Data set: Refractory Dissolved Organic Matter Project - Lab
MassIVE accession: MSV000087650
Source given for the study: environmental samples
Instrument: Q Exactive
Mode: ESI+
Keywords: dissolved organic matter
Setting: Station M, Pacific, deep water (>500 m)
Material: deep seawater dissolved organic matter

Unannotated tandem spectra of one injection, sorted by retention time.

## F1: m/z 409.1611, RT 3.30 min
       mz   rel_int
-------------------
  349.140        57
  363.158        43
  377.136        78
  391.152       100
  391.191        56

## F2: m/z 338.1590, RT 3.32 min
       mz   rel_int
-------------------
  164.069         9
  206.079         7
  208.096         8
  218.116         8
  222.111         7
  234.112        11
  238.107        31
  247.109         8
  251.106         7
  261.075         7
  261.122        11
  262.106        16
  265.118        21
  275.100         7
  275.131         7
  276.123        15
  277.152        10
  278.138        10
  279.100        18
  279.134        45
  280.116        10
  289.118        20
  290.101        13
  293.114        16
  293.149        32
  294.132        32
  303.133        10
  304.114        10
  307.093        23
  307.128        73
  311.129         9
  321.109        32
  321.144       100
  321.182        13
  322.127        30
  338.163        55

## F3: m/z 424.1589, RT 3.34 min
       mz   rel_int
-------------------
  393.169        77
  406.153        69
  407.185       100

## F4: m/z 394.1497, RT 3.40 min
       mz   rel_int
-------------------
  377.135        51
  377.174        79
  394.149       100

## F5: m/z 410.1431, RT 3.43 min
       mz   rel_int
-------------------
   65.924        12
   79.091        12
  114.148        12
  117.879        13
  166.886        12
  178.108        15
  182.844        12
  192.101        13
  249.092        14
  271.193        14
  288.123        15
  305.118        13
  319.091        14
  333.144        24
  334.126        15
  337.142        38
  342.375        13
  345.265        13
  347.126        22
  347.161        21
  348.143        24
  349.178        17
  350.124        22
  350.163        20
  351.119        20
  351.158        32
  361.141        20
  364.177        27
  365.139        29
  365.176        18
  378.118        15
  379.150       100
  392.171        33
  393.131        14
  393.167        99
  393.206        24

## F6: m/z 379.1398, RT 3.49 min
       mz   rel_int
-------------------
  347.160        66
  361.138        65
  361.179       100

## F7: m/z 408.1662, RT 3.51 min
       mz   rel_int
-------------------
  377.136        92
  391.150       100

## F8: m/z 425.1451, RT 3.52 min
       mz   rel_int
-------------------
   89.902        30
  195.166        30
  197.844        31
  236.090        35
  347.123        37
  347.158        34
  351.157        46
  360.108        36
  365.136        68
  366.158        39
  379.155        89
  393.127        76
  393.168        62
  406.152        79
  406.222        57
  407.184       100
  420.438        32

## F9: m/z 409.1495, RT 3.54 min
       mz   rel_int
-------------------
  391.149         9
  391.187         9
  409.155       100

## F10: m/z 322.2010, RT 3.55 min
       mz   rel_int
-------------------
  202.086         1
  204.101         1
  216.101         1
  218.117         1
  219.101         1
  220.096         1
  230.081         1
  232.096         1
  232.133         1
  234.112         2
  244.096         2
  244.133         1
  248.090         2
  248.127         2
  258.112         2
  260.127         1
  262.071         1
  262.106         6
  272.091         1
  276.086         1
  276.122         6
  276.160         1
  277.154         1
  278.140         1
  280.117         1
  286.108         1
  286.143         1
  290.066         1
  290.102         6
  290.140         1
  294.134         2
  304.082         2
  304.118        10
  304.157         5
  305.150         1
  322.201       100

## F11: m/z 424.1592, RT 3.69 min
       mz   rel_int
-------------------
   51.904        41
   61.955        49
   73.967        50
  152.025        46
  152.174        49
  168.100        49
  173.933        47
  175.162        42
  278.923        45
  350.162        60
  351.155       100
  365.136        77
  393.170        82
  407.184        93
  424.160        61

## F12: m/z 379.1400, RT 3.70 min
       mz   rel_int
-------------------
   56.914        22
   66.978        27
   86.866        23
  186.216        21
  251.179        23
  319.131        63
  319.169        34
  333.034        23
  333.149        45
  333.183        39
  347.127        67
  347.163        80
  360.181        24
  361.143       100
  361.177        94

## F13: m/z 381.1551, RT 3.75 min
       mz   rel_int
-------------------
  307.129        32
  321.148        42
  322.127        42
  336.147        38
  349.141       100
  350.121        48
  363.156        52
  364.137        54
  364.178        50

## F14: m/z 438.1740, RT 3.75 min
       mz   rel_int
-------------------
  127.123        45
  179.964        44
  207.755        48
  237.916        44
  239.008        48
  276.702        46
  312.213        49
  316.151        60
  340.327        46
  361.110        53
  364.176        88
  406.114        92
  406.157        53
  420.166        52
  421.155       100

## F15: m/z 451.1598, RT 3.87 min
       mz   rel_int
-------------------
   86.024         4
  108.090         4
  139.137         3
  164.095         3
  278.958         3
  344.152         3
  353.802         3
  359.124         3
  373.140         6
  401.176         3
  433.158         8
  443.723         5
  451.162       100

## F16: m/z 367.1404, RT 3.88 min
       mz   rel_int
-------------------
  307.129        87
  335.122        98
  335.160        67
  349.140       100
  349.177        48

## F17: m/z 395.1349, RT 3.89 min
       mz   rel_int
-------------------
  321.145         5
  349.140         7
  363.119         7
  363.155        12
  377.131         7
  377.175        12
  395.130       100

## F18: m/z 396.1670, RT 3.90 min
       mz   rel_int
-------------------
   67.084        17
   91.904        14
  103.040        14
  141.011        16
  154.086        15
  181.097        15
  268.275        14
  269.080        20
  282.843        15
  283.094        16
  291.133        35
  304.117        16
  305.114        30
  306.132        23
  318.131        15
  319.130        50
  323.122        31
  333.145        62
  337.142        67
  337.179        22
  338.111        17
  338.154        16
  347.127        34
  350.159        25
  351.124        21
  351.161        72
  351.196        25
  352.139        17
  361.140        26
  365.135       100
  365.171        38
  369.138        29
  378.153        16
  379.151        99
  379.191        65
  396.169        35

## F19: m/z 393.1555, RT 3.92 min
       mz   rel_int
-------------------
  319.128        37
  333.145        52
  361.139       100
  375.158        70
  375.193        63

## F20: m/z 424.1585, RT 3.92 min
       mz   rel_int
-------------------
   55.956        57
   93.057        69
  141.864        61
  216.831        64
  232.035        68
  270.764        61
  407.131       100

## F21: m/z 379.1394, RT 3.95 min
       mz   rel_int
-------------------
  319.129         6
  319.165         5
  347.125         7
  347.160         9
  361.176         7
  379.143       100

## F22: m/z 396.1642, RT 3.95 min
       mz   rel_int
-------------------
  224.128        15
  276.124         7
  280.118         4
  286.110         6
  289.146         6
  290.141         9
  300.091         4
  300.126         7
  304.119        10
  304.158         5
  318.099         8
  318.135        15
  322.131        16
  322.167         8
  328.119         8
  332.116         8
  332.152         8
  333.136         6
  336.111         7
  336.144        16
  346.092         4
  346.131        12
  350.127         5
  350.160        16
  360.145         7
  360.181        10
  363.158         7
  364.103         7
  364.137        36
  364.177         6
  377.172         7
  378.114        16
  378.158        21
  378.196        20
  378.229         8
  396.161       100

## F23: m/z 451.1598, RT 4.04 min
       mz   rel_int
-------------------
   60.926         2
   67.932         2
  112.953         3
  119.026         3
  127.124         2
  140.167         2
  157.952         2
  204.106         2
  228.245         2
  255.011         3
  260.043         2
  302.159         2
  351.813         3
  373.141         3
  386.950         3
  391.154         4
  419.145         5
  433.157         7
  433.202         7
  434.137         4
  451.165       100

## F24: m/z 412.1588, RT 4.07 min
       mz   rel_int
-------------------
   80.007        25
   90.036        24
  123.044        23
  128.069        32
  167.069        24
  185.079        23
  224.092        24
  233.082        24
  238.106        27
  243.066        25
  264.121        24
  306.132        36
  307.133        55
  313.145        41
  320.113        27
  321.111        44
  321.150        45
  335.131        52
  339.123        54
  339.158        46
  349.142        51
  349.179        26
  352.139        44
  353.141       100
  362.119        26
  366.182        41
  377.136        38
  380.135        42
  380.180        35
  381.135        95
  381.172        48
  385.133        28
  394.181        66
  394.222        36
  395.158        59
  395.180        63

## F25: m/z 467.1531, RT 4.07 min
       mz   rel_int
-------------------
   62.027         3
   69.066         2
   80.886         2
  252.107         2
  286.278         2
  345.708         2
  374.129         4
  389.172         3
  392.130         3
  420.239         4
  435.141         4
  449.194         4
  467.150       100

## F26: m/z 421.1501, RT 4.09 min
       mz   rel_int
-------------------
  361.137         6
  389.131         9
  389.178         5
  403.143         7
  403.191         7
  421.153       100

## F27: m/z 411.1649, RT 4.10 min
       mz   rel_int
-------------------
   61.007         5
   65.956         5
   68.886         6
  103.120         6
  113.012         5
  123.982         6
  125.880         6
  139.136         5
  171.895         5
  246.073         6
  268.783         5
  275.307         6
  298.258         5
  319.132         6
  327.035         6
  333.112        11
  333.148         8
  347.125         7
  351.160        22
  378.114         8
  379.151        12
  393.168        16
  393.211        16
  411.163       100

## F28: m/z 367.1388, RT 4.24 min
       mz   rel_int
-------------------
  201.090         6
  205.085         4
  215.105         6
  219.100         6
  229.085         5
  243.100         6
  247.096         4
  257.079         4
  261.109         8
  265.120         4
  271.096         6
  275.129         5
  279.099         4
  289.104        11
  293.114         6
  293.149         9
  303.131         7
  306.133         4
  307.128        20
  307.164         5
  317.104         9
  317.150         4
  321.143        12
  322.129         6
  322.163         5
  325.140         5
  331.118         6
  335.124        31
  335.160        20
  339.124         4
  339.159         7
  349.141        23
  349.179        14
  350.124         4
  350.160         6
  367.144       100

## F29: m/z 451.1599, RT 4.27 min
       mz   rel_int
-------------------
   68.962         2
   75.088         2
   75.894         2
   97.130         2
  104.872         2
  106.903         2
  109.083         2
  183.899         2
  216.976         2
  272.883         2
  294.281         2
  327.362         2
  347.128         2
  373.138         2
  401.129         2
  406.158         2
  419.138         3
  419.182         4
  433.153         4
  433.194         4
  451.163       100

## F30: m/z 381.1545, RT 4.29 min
       mz   rel_int
-------------------
  349.137        14
  381.155       100

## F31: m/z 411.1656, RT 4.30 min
       mz   rel_int
-------------------
   73.073         5
   87.894         4
  159.033         5
  178.956         5
  281.018         5
  305.161         5
  326.111         6
  334.132         5
  337.144         9
  345.872         4
  351.162         5
  365.179         8
  379.155        15
  393.162        11
  393.209        10
  411.169       100

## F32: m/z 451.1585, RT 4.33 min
       mz   rel_int
-------------------
   60.970         2
  176.852         2
  215.896         2
  283.190         2
  325.845         3
  366.139         2
  391.153         4
  397.709         2
  419.144         4
  419.186         4
  433.150         3
  433.197         2
  451.162       100

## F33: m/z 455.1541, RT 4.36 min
       mz   rel_int
-------------------
   63.042        77
   66.990        82
   77.056        85
   79.976        76
   91.022        74
   98.964        88
  111.884        93
  142.126        92
  177.094        86
  263.846        85
  310.037        86
  316.021        82
  395.328        99
  437.175       100
  451.367        98

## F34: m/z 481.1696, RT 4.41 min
       mz   rel_int
-------------------
   65.996         2
   67.020         2
   94.868         2
  123.080         2
  124.109         2
  149.843         2
  152.024         3
  374.129         2
  407.145         5
  414.183         2
  419.171         6
  421.161         5
  431.190         3
  435.174         2
  449.156         8
  463.162        11
  481.171       100

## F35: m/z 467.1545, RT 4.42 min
       mz   rel_int
-------------------
   78.020        67
  161.132        75
  173.874        70
  176.157        66
  207.968        78
  236.024        79
  259.933        76
  270.879       100
  320.189        77
  399.155        79
  405.150        76

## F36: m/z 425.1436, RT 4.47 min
       mz   rel_int
-------------------
   70.049        44
   81.939        38
  119.059        38
  119.940        43
  134.998        41
  151.825        39
  196.024        46
  213.170        40
  214.779        37
  220.142        62
  271.301        42
  313.114        40
  359.690        37
  363.104        43
  407.140       100
  407.227        70

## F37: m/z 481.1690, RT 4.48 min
       mz   rel_int
-------------------
   94.081         2
  115.962         2
  122.860         2
  337.850         2
  351.651         2
  396.351         2
  449.199         3
  463.164         6
  481.172       100

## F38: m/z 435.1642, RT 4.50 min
       mz   rel_int
-------------------
  217.085         2
  241.122         2
  247.962         1
  285.110         2
  291.841         1
  311.130         2
  315.130         2
  316.117         1
  325.109         1
  339.124         2
  343.121         2
  357.141         5
  359.159         2
  361.141         5
  361.176         3
  364.199         2
  371.115         1
  371.153         3
  373.124         3
  373.164         4
  375.113         3
  375.152         8
  375.195         1
  385.140         3
  389.172         5
  391.136         4
  391.177         2
  403.104         2
  403.146         9
  403.197         5
  407.181         2
  417.118         2
  417.157        10
  417.202         3
  418.149         1
  435.170       100

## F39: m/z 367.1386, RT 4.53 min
       mz   rel_int
-------------------
  173.095        24
  185.095        23
  201.090        22
  205.122        21
  215.106        28
  219.101        23
  229.121        25
  233.116        22
  243.101        34
  247.094        28
  257.117        32
  261.109        33
  265.121        22
  271.096        36
  275.090        21
  275.125        34
  279.135        24
  285.148        22
  289.105        51
  293.113        33
  293.149        46
  303.121        39
  303.160        27
  306.134        28
  307.126        64
  307.164        33
  321.138        50
  325.144        21
  331.154        24
  335.123       100
  335.160        80
  339.125        31
  339.160        31
  349.131        81
  349.179        51
  350.160        21

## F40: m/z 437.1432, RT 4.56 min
       mz   rel_int
-------------------
   68.949         1
  128.069         1
  173.931         1
  269.307         1
  273.110         2
  283.882         1
  285.118         1
  345.143         2
  359.117         2
  363.157         3
  373.173         1
  375.141         2
  377.133         3
  377.172         2
  387.118         1
  387.158         2
  391.143         2
  393.115         1
  393.153         3
  405.124         2
  405.166         5
  419.130         4
  419.178         3
  437.138       100
